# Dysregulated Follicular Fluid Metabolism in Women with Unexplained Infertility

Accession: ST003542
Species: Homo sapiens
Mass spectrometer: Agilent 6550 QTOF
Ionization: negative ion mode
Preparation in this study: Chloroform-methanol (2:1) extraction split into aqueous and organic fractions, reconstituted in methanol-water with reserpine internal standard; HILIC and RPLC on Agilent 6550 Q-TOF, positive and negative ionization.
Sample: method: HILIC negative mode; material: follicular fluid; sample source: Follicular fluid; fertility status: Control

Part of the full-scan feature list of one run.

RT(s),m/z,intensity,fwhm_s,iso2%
1291,217.8647,5.0e2,24,-
1291,633.0867,4.1e2,19,-
1292,187.8706,7.4e2,50,-
1292,220.8456,6.1e2,59,-
1292,208.9167,5.9e2,17,-
1292,225.8967,5.3e2,21,-
1292,184.9481,5.2e2,13,-
1292,185.8765,5.1e2,17,-
1292,148.9490,4.5e2,12,-
1293,234.8791,8.4e2,22,-
1293,296.8745,4.1e2,16,-
1294,121.0284,5.4e2,9,-
1294,394.8450,4.5e2,15,-
1294,286.8422,3.4e2,13,-
1296,276.8213,8.0e2,27,-
1296,151.9202,5.0e2,8,-
1296,165.8377,4.3e2,8,-
1297,232.9034,5.5e2,22,-
1297,202.9280,5.5e2,17,-
1297,291.0318,4.8e2,14,-
1297,278.8202,4.7e2,22,-
1297,287.8054,4.5e2,8,-
1297,163.0003,3.4e2,19,-
1298,232.8429,1.2e3,36,-
1298,290.8511,7.4e2,60,-
1298,288.8095,4.8e2,40,-
1298,180.9208,4.3e2,27,-
1299,135.9009,7.3e2,75,-
1299,184.9444,4.4e2,14,-
1299,232.9228,4.3e2,12,-
1299,300.8625,4.1e2,18,-
1299,472.8122,3.0e2,10,-
1300,154.9739,5.4e2,33,-
1300,170.9456,4.7e2,6,-
1300,332.8455,4.5e2,9,-
1300,186.9383,4.3e2,14,-
1300,182.9544,4.0e2,13,-
1300,192.8553,3.3e2,12,-
1302,138.9189,6.8e2,11,-
1302,146.9371,5.2e2,15,-
